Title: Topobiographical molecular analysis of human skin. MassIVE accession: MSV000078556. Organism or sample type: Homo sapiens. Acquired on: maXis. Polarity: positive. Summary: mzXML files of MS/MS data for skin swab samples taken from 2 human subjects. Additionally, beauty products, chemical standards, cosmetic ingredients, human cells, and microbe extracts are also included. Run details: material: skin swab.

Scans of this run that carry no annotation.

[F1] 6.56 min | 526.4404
	133.086;20
	177.108;29
	221.131;12
	245.138;14
	271.263;12
	327.200;36
	436.762;12
	507.375;20
	509.403;100
	510.409;33

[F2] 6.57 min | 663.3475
	142.940;37
	177.112;20
	239.089;27
	301.274;20
	543.388;100
	544.392;28
	562.409;20
	583.440;41
	584.441;37
	660.514;31

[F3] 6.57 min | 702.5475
	177.112;4
	309.191;4
	587.411;13
	605.423;100
	606.426;37
	607.429;8
	685.509;14
	686.514;4

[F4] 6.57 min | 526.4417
	133.086;31
	177.113;31
	191.147;13
	221.140;24
	265.165;11
	315.289;14
	327.203;38
	509.405;100
	510.405;33
	511.411;12

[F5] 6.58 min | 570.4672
	133.086;15
	177.114;8
	265.165;13
	315.289;11
	371.227;31
	553.428;63
	554.437;25
	555.444;7
	568.448;13
	570.459;100

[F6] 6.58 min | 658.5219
	177.111;21
	265.169;10
	315.295;10
	365.135;10
	415.258;10
	543.394;15
	561.399;100
	562.398;31
	641.485;58
	642.484;27

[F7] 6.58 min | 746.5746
	117.087;4
	631.440;8
	649.449;100
	650.456;29
	651.458;5
	729.535;7
	730.543;9

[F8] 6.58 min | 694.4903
	133.086;17
	355.275;11
	365.139;30
	600.466;100
	601.472;24
	615.403;14
	616.311;12
	690.529;15
	691.481;20
	691.534;17

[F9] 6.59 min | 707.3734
	365.136;38
	587.413;100
	588.414;45
	589.420;14
	605.420;18
	606.423;23
	607.427;22
	627.462;26
	703.538;16
	704.541;17

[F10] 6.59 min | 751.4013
	239.088;4
	631.439;39
	632.446;12
	649.447;6
	650.454;10
	651.457;7
	652.456;4
	747.568;6
	748.566;5
	751.391;100

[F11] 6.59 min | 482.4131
	133.084;30
	141.113;13
	177.112;22
	221.136;23
	283.176;45
	284.170;11
	315.286;10
	465.379;100
	466.382;33
	482.406;32

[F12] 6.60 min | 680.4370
	133.086;14
	337.108;13
	365.135;15
	366.133;16
	583.443;23
	600.466;100
	601.463;66
	605.429;38
	677.433;12
	680.440;14

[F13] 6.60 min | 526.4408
	133.086;39
	155.102;13
	177.114;13
	221.139;21
	239.149;10
	271.260;16
	327.200;36
	509.405;100
	510.411;21
	526.433;47

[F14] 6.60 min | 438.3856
	133.086;39
	177.114;21
	221.139;9
	239.149;39
	240.154;12
	272.257;10
	395.220;10
	421.353;100
	422.354;15
	423.369;11

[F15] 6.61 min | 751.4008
	177.110;18
	239.087;22
	407.270;19
	631.440;100
	632.446;30
	650.452;49
	651.451;28
	671.491;34
	747.568;32
	748.565;32

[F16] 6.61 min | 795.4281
	221.134;19
	675.465;100
	676.468;49
	693.475;35
	694.482;68
	695.482;43
	696.482;16
	715.526;47
	791.594;39
	792.587;28

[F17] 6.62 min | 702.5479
	117.089;12
	133.087;13
	221.136;18
	365.131;14
	587.414;15
	605.422;100
	606.425;27
	607.435;14
	685.505;51
	686.510;24

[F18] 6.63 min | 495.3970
	133.087;94
	169.196;23
	177.112;57
	213.222;31
	221.135;43
	257.248;30
	265.163;21
	327.201;69
	395.229;25
	495.390;100

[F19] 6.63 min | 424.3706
	133.086;23
	177.114;8
	195.124;5
	239.150;33
	257.247;17
	301.276;7
	407.337;100
	408.340;31
	409.341;5
	424.368;6

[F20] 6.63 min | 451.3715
	133.086;92
	134.090;18
	166.086;17
	177.112;100
	188.102;39
	221.141;15
	257.248;22
	283.174;74
	351.197;36
	407.333;21

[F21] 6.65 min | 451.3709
	133.087;100
	134.087;23
	169.198;18
	177.113;55
	188.103;25
	210.122;29
	257.244;18
	283.174;34
	351.207;28
	407.336;41

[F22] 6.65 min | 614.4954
	111.120;14
	133.085;22
	177.112;18
	265.163;18
	315.290;17
	337.107;15
	371.226;10
	415.253;27
	597.459;100
	598.465;31

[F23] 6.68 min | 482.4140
	133.086;17
	177.112;27
	183.214;9
	195.122;11
	221.141;9
	283.175;65
	284.178;7
	315.286;6
	465.379;100
	466.382;38

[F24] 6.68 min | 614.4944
	133.086;34
	177.110;19
	221.141;15
	255.235;18
	265.169;15
	325.201;21
	415.251;56
	597.456;100
	598.460;37
	599.461;18

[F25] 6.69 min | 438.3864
	133.085;30
	135.045;9
	177.114;7
	183.212;12
	221.136;15
	239.150;52
	240.153;8
	421.352;100
	422.356;25
	423.358;15

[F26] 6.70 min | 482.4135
	133.084;20
	177.111;12
	183.212;10
	221.141;12
	265.163;10
	283.175;78
	284.177;12
	465.378;100
	466.383;34
	467.390;12

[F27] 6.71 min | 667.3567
	325.200;81
	326.204;13
	353.174;9
	365.138;52
	366.141;37
	367.142;11
	422.190;9
	663.464;56
	664.466;100
	665.471;44

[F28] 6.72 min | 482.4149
	133.087;26
	177.112;23
	178.115;7
	183.207;7
	221.139;12
	283.176;60
	284.177;12
	465.378;100
	466.383;31
	467.382;13

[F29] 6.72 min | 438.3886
	133.086;27
	177.113;19
	221.139;9
	239.149;100
	240.149;19
	356.282;12
	376.217;10
	421.352;79
	422.355;33
	423.353;10

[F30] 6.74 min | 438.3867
	133.085;14
	151.096;9
	177.110;5
	195.127;6
	221.137;5
	239.149;100
	240.151;13
	355.281;15
	421.353;62
	422.351;21

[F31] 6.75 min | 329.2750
	105.035;29
	109.100;17
	123.117;51
	137.134;18
	149.060;24
	149.134;26
	219.210;100
	220.216;58
	237.224;54
	311.259;37

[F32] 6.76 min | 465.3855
	133.085;54
	143.085;8
	177.111;36
	183.208;14
	255.236;33
	271.259;14
	283.173;100
	284.173;11
	315.299;10
	421.354;11

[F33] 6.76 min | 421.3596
	133.086;33
	134.090;14
	177.114;30
	183.208;10
	195.122;14
	213.168;10
	239.149;100
	240.152;11
	377.325;12
	421.354;28

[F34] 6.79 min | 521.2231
	95.017;52
	117.089;52
	119.098;52
	167.117;57
	191.141;55
	240.164;55
	255.227;89
	321.169;100
	324.113;70
	327.199;55

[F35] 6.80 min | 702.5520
	117.090;19
	133.085;32
	177.112;41
	265.167;25
	283.266;20
	353.213;19
	503.309;34
	504.312;23
	685.508;100
	686.512;66

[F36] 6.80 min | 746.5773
	283.260;38
	399.301;24
	520.330;21
	547.326;50
	728.508;28
	729.539;100
	730.528;56
	739.483;32
	741.457;31
	744.449;27

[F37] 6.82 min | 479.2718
	133.087;14
	177.111;13
	221.140;14
	283.174;80
	399.310;80
	400.309;20
	461.351;11
	465.378;100
	466.383;12
	477.320;12

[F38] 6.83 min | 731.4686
	199.168;24
	258.242;26
	265.130;26
	283.262;100
	315.171;26
	315.223;33
	503.254;34
	591.077;27
	728.415;33
	728.503;36

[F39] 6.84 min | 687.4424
	131.969;9
	227.134;11
	241.120;10
	273.045;10
	283.263;22
	375.196;11
	466.301;10
	542.525;10
	620.083;10
	687.432;100

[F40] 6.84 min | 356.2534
	113.136;56
	123.115;58
	163.077;67
	191.139;64
	259.258;100
	276.282;69
	296.288;50
	326.229;75
	343.217;61
	347.181;61

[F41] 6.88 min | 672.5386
	111.048;41
	173.156;95
	187.131;32
	231.193;81
	311.265;46
	347.273;44
	402.215;33
	407.302;32
	655.504;85
	656.500;100

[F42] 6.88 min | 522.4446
	117.089;11
	133.086;15
	145.121;29
	183.210;11
	215.128;11
	265.165;10
	315.292;15
	327.200;43
	347.205;16
	509.401;100

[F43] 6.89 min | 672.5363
	115.111;31
	173.152;100
	175.134;15
	231.196;31
	232.201;16
	283.262;21
	347.278;16
	368.270;11
	655.495;60
	656.499;21

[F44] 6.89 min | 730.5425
	125.101;6
	255.232;100
	256.239;8
	267.142;6
	283.267;12
	713.512;13
	714.507;11
	719.440;8
	727.969;12
	728.486;7

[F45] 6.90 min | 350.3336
	119.086;7
	133.087;17
	134.091;8
	151.096;100
	152.099;8
	153.093;8
	183.211;14
	331.266;13
	333.301;25
	334.306;9

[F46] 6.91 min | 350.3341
	123.120;5
	127.151;7
	133.088;13
	151.096;100
	152.101;9
	183.211;6
	267.191;6
	331.262;7
	333.302;25
	334.303;7

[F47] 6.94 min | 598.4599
	133.089;12
	177.113;8
	221.141;10
	255.232;100
	256.233;22
	285.178;7
	387.311;7
	581.426;15
	582.430;8
	598.451;51

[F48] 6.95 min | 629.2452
	105.039;100
	157.014;53
	163.077;84
	222.122;80
	229.140;62
	261.109;89
	296.194;69
	464.517;53
	624.725;53
	627.366;60

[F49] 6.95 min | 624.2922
	105.034;30
	163.076;100
	164.079;9
	221.118;13
	255.238;7
	369.133;12
	427.177;8
	495.332;7
	591.425;6
	607.280;6

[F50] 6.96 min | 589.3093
	229.217;36
	282.130;63
	337.109;29
	371.297;29
	377.260;33
	469.352;100
	510.434;40
	546.357;69
	551.361;74
	569.373;81

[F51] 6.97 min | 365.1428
	116.973;38
	243.103;45
	251.047;100
	285.140;57
	303.153;71
	304.196;37
	321.157;33
	339.171;44
	344.182;61
	363.278;37

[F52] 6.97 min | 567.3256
	243.208;4
	371.221;7
	487.360;100
	488.364;17
	489.364;12
	553.427;20
	554.432;7
	565.371;9

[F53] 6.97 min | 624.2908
	105.015;10
	105.034;38
	106.036;9
	163.075;100
	164.078;38
	221.115;16
	222.122;15
	369.134;14
	621.439;10
	622.348;10

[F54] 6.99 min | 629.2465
	163.070;33
	175.098;38
	189.023;34
	225.128;33
	261.110;44
	377.186;40
	429.171;52
	513.371;100
	547.366;92
	622.917;36

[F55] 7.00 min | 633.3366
	239.086;5
	293.149;5
	513.377;9
	514.376;6
	622.934;6
	625.426;5
	630.243;19
	631.242;11
	631.435;9
	633.328;100

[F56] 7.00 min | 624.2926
	105.034;42
	162.837;7
	163.076;100
	164.079;22
	221.116;26
	229.070;7
	243.161;7
	337.103;15
	369.134;11
	429.366;12

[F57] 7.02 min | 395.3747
	107.086;11
	131.088;13
	133.087;31
	145.100;21
	177.110;14
	195.124;90
	215.179;12
	241.191;12
	377.326;100
	378.329;33

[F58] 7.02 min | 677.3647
	309.126;36
	321.249;23
	337.104;56
	359.177;21
	365.135;86
	557.403;100
	558.402;50
	573.396;26
	674.426;22
	675.471;29

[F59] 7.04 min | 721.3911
	93.077;34
	133.083;31
	283.257;38
	333.233;38
	601.428;100
	602.428;32
	620.445;34
	639.830;31
	703.415;39
	718.482;32

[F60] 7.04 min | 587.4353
	102.067;33
	133.088;55
	337.116;41
	390.460;36
	447.257;38
	478.690;37
	536.896;37
	578.912;100
	579.421;50
	579.906;71

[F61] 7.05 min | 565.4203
	133.086;10
	177.117;9
	293.173;7
	350.281;5
	425.214;9
	556.895;24
	557.405;28
	557.895;10
	563.363;6
	565.412;100

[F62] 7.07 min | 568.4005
	124.085;12
	133.087;22
	177.112;18
	556.896;25
	557.400;34
	559.373;26
	559.881;19
	565.410;66
	565.916;100
	566.404;35

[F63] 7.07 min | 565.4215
	133.088;67
	177.110;30
	197.136;28
	487.187;39
	519.328;34
	556.894;96
	557.396;85
	557.902;39
	559.371;100
	559.879;37

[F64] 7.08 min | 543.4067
	95.050;22
	133.086;23
	150.104;23
	245.137;30
	494.836;29
	534.884;53
	535.389;100
	535.891;29
	537.360;60
	538.373;28

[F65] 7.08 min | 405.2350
	155.097;6
	177.113;5
	225.042;5
	236.047;5
	324.020;6
	325.272;100
	326.277;25
	327.279;8
	403.243;7

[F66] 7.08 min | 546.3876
	177.113;13
	529.389;14
	534.886;81
	535.383;42
	535.883;16
	537.363;43
	537.866;22
	543.396;100
	543.901;57
	544.399;23

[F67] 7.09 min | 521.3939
	133.086;17
	177.112;11
	197.229;13
	221.137;12
	512.871;100
	513.368;59
	513.879;20
	515.352;40
	515.847;28
	519.369;11

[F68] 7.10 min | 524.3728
	133.087;11
	512.873;42
	513.374;35
	514.378;10
	515.348;27
	515.848;20
	516.351;10
	521.385;100
	521.889;64
	522.388;15

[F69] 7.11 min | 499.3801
	133.086;8
	177.113;13
	392.748;13
	395.226;11
	490.858;93
	491.359;100
	491.861;32
	493.335;37
	493.836;24
	497.357;18

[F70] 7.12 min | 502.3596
	177.109;32
	392.744;31
	490.863;87
	491.362;25
	491.860;43
	493.335;60
	493.840;41
	499.373;100
	499.871;95
	500.374;39

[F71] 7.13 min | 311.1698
	105.070;16
	117.071;17
	118.077;18
	135.046;58
	146.072;49
	161.097;100
	162.100;14
	177.053;18
	255.103;15
	309.133;19

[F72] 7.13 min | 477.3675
	133.087;16
	362.227;20
	370.737;13
	373.723;12
	468.845;100
	469.346;69
	469.848;26
	470.354;16
	471.322;61
	471.824;34

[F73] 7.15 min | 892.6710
	118.096;15
	133.086;26
	265.163;29
	353.221;22
	566.773;16
	875.628;100
	876.639;33
	889.554;15
	889.617;16
	890.579;17

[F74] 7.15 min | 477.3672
	111.090;10
	133.088;15
	177.111;15
	254.143;16
	327.753;9
	373.711;9
	457.364;9
	468.846;100
	469.349;43
	471.316;15

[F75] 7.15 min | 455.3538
	133.084;20
	349.225;24
	351.195;19
	374.265;12
	446.832;100
	447.333;44
	447.836;14
	449.311;53
	449.810;32
	450.321;12

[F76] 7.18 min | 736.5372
	173.157;76
	196.021;70
	221.116;76
	255.161;73
	369.744;70
	375.262;73
	389.251;100
	405.231;79
	585.334;82
	598.024;70

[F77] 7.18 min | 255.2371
	123.116;26
	125.096;44
	135.117;45
	139.113;47
	149.132;48
	153.127;29
	163.148;26
	177.164;29
	219.211;100
	237.222;69

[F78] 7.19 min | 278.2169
	106.069;14
	107.072;15
	123.066;14
	134.060;95
	150.055;64
	151.061;100
	152.056;15
	166.086;58
	167.092;24
	247.237;14

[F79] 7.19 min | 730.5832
	115.109;32
	117.092;22
	173.154;78
	231.194;100
	235.189;22
	288.930;22
	292.238;22
	353.264;27
	713.532;23
	728.467;32

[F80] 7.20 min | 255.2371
	109.101;25
	121.101;25
	125.097;23
	135.117;48
	139.110;35
	149.133;48
	153.127;25
	163.148;54
	219.211;100
	237.222;40

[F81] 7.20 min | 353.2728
	168.010;72
	200.999;64
	218.105;69
	219.035;83
	305.810;64
	311.132;64
	313.180;100
	331.304;97
	340.680;69
	351.250;83

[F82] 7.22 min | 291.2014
	118.041;8
	133.065;19
	161.060;100
	162.063;8
	179.071;43

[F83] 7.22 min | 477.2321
	103.056;52
	111.119;56
	121.102;48
	147.034;52
	187.150;50
	199.162;46
	217.160;46
	279.066;100
	288.204;48
	316.029;48

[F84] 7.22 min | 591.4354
	159.114;14
	251.153;11
	265.163;13
	304.263;34
	305.264;14
	411.362;100
	412.366;60
	449.252;14
	589.419;17
	591.428;26

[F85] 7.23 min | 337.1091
	145.970;79
	173.133;83
	177.148;83
	206.047;79
	253.069;88
	281.187;92
	317.195;79
	329.800;96
	335.282;100

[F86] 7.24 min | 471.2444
	141.114;42
	142.938;77
	163.109;63
	175.150;75
	191.177;42
	195.121;100
	199.169;88
	203.178;44
	392.378;42
	451.269;58

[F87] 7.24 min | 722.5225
	117.065;45
	151.114;55
	177.113;41
	359.251;43
	400.239;54
	417.346;46
	465.221;61
	643.471;64
	718.572;93
	719.555;100

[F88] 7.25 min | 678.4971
	149.059;36
	177.110;42
	198.095;35
	283.266;36
	311.291;38
	337.109;52
	365.139;81
	366.135;54
	659.503;41
	674.537;100

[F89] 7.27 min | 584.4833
	133.086;16
	177.112;17
	283.264;15
	285.279;15
	329.302;6
	371.227;29
	523.429;5
	567.447;100
	568.453;24
	569.450;7

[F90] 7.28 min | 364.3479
	147.046;30
	151.096;48
	177.067;24
	203.071;40
	204.081;79
	232.078;100
	250.088;82
	251.092;26
	319.278;26
	345.738;27

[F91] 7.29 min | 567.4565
	133.086;59
	177.113;100
	221.138;48
	265.167;32
	269.249;42
	283.262;27
	285.277;30
	329.304;30
	371.229;60
	551.417;24

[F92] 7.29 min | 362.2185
	105.035;23
	163.076;100
	164.078;19
	176.062;17
	177.070;18
	203.074;21
	204.082;39
	232.076;87
	250.086;84
	251.089;22

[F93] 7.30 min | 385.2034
	109.102;27
	176.064;26
	214.092;24
	272.067;73
	284.151;24
	290.070;24
	296.142;31
	324.315;23
	353.268;27
	383.278;100

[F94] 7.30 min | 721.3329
	133.086;16
	177.091;21
	227.201;12
	232.132;12
	243.158;10
	250.081;16
	338.102;10
	365.137;23
	717.213;11
	721.323;100

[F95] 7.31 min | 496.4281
	133.087;11
	177.111;12
	197.227;8
	283.175;35
	285.280;17
	413.324;42
	414.327;34
	479.393;100
	480.400;31
	481.399;18

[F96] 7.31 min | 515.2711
	98.058;30
	142.940;54
	177.090;49
	207.139;30
	347.255;51
	397.270;31
	398.278;50
	411.299;81
	481.352;36
	513.355;100

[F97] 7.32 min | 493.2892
	133.086;6
	177.111;7
	221.140;5
	283.175;15
	413.324;100
	414.328;21
	415.328;4
	479.395;59
	480.396;10
	493.284;5

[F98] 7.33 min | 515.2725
	123.042;42
	142.938;52
	177.092;31
	283.263;100
	284.264;30
	397.272;43
	411.313;30
	455.316;63
	456.321;42
	513.356;96

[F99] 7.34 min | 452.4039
	133.086;18
	177.112;23
	197.228;6
	239.149;31
	240.154;5
	285.278;10
	329.304;6
	435.368;100
	436.371;23
	437.371;14

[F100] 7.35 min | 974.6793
	109.113;7
	283.264;100
	284.268;25
	391.342;8
	408.361;9
	413.325;10
	488.330;9
	515.256;51
	516.259;9
	517.270;8

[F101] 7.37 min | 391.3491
	127.148;33
	133.087;49
	134.088;18
	151.095;12
	177.111;25
	195.122;100
	196.128;15
	197.225;15
	241.254;14
	295.259;37

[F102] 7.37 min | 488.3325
	106.046;8
	155.100;11
	187.152;10
	228.935;9
	285.279;17
	349.191;9
	391.340;100
	392.345;30
	402.203;10
	471.335;12

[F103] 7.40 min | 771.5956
	115.112;26
	117.091;13
	173.154;100
	174.158;18
	231.198;32
	233.176;12
	289.238;22
	309.225;12
	711.055;11
	768.521;11

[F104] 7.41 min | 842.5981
	178.109;7
	190.126;7
	283.263;100
	284.265;22
	307.187;7
	315.181;7
	358.259;7
	559.288;9
	825.553;12
	826.542;9

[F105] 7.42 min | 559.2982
	105.070;36
	150.065;32
	177.111;43
	309.284;100
	347.249;47
	439.338;75
	455.324;48
	479.325;39
	480.427;57
	556.380;53

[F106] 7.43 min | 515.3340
	133.087;27
	147.053;10
	177.114;18
	239.148;20
	259.099;9
	285.275;13
	435.369;100
	436.374;22
	437.383;10
	513.349;12

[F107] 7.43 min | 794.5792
	131.107;4
	283.262;20
	284.265;6
	289.165;5
	339.903;6
	413.271;4
	781.531;11
	790.620;5
	791.629;9
	794.569;100

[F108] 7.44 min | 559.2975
	221.077;24
	221.145;26
	239.083;32
	257.182;26
	283.274;29
	309.277;37
	455.330;53
	475.317;24
	480.423;100
	557.438;30

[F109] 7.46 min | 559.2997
	177.113;63
	309.284;56
	330.310;44
	411.321;42
	435.303;40
	455.338;49
	479.397;100
	480.403;42
	481.432;39
	557.410;46

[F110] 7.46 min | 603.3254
	195.059;35
	243.122;45
	265.101;28
	334.162;32
	455.339;30
	483.363;100
	484.361;32
	499.355;39
	523.344;53
	524.448;30

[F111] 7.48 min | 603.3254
	142.938;40
	151.033;34
	283.120;44
	365.136;34
	435.310;31
	483.366;100
	499.364;45
	523.360;41
	523.422;42
	524.455;68

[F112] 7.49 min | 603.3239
	142.940;87
	151.038;36
	160.953;35
	195.058;36
	265.104;36
	327.199;49
	365.137;43
	483.364;100
	523.418;42
	524.450;44

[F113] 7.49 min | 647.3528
	142.937;20
	195.061;21
	239.087;29
	287.144;18
	337.101;21
	347.248;18
	527.390;100
	528.395;35
	543.396;29
	568.384;25

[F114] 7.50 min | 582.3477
	101.060;5
	283.267;7
	501.377;100
	502.376;32
	503.378;10

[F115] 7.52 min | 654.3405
	147.118;32
	175.013;13
	208.871;11
	337.022;37
	337.103;15
	338.035;11
	431.295;11
	581.239;12
	637.307;100
	638.306;33

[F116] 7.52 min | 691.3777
	221.142;15
	309.142;12
	391.279;12
	527.382;13
	571.418;100
	572.427;34
	590.428;12
	591.438;18
	611.419;13
	689.415;13

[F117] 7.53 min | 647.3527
	133.083;17
	142.941;22
	239.090;35
	243.118;17
	265.100;23
	337.096;23
	527.393;100
	528.396;59
	543.387;25
	567.449;40

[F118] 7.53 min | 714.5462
	133.089;8
	177.092;13
	283.262;100
	284.267;20
	589.424;12
	590.428;15
	633.456;12
	697.511;20
	711.512;8
	712.508;9
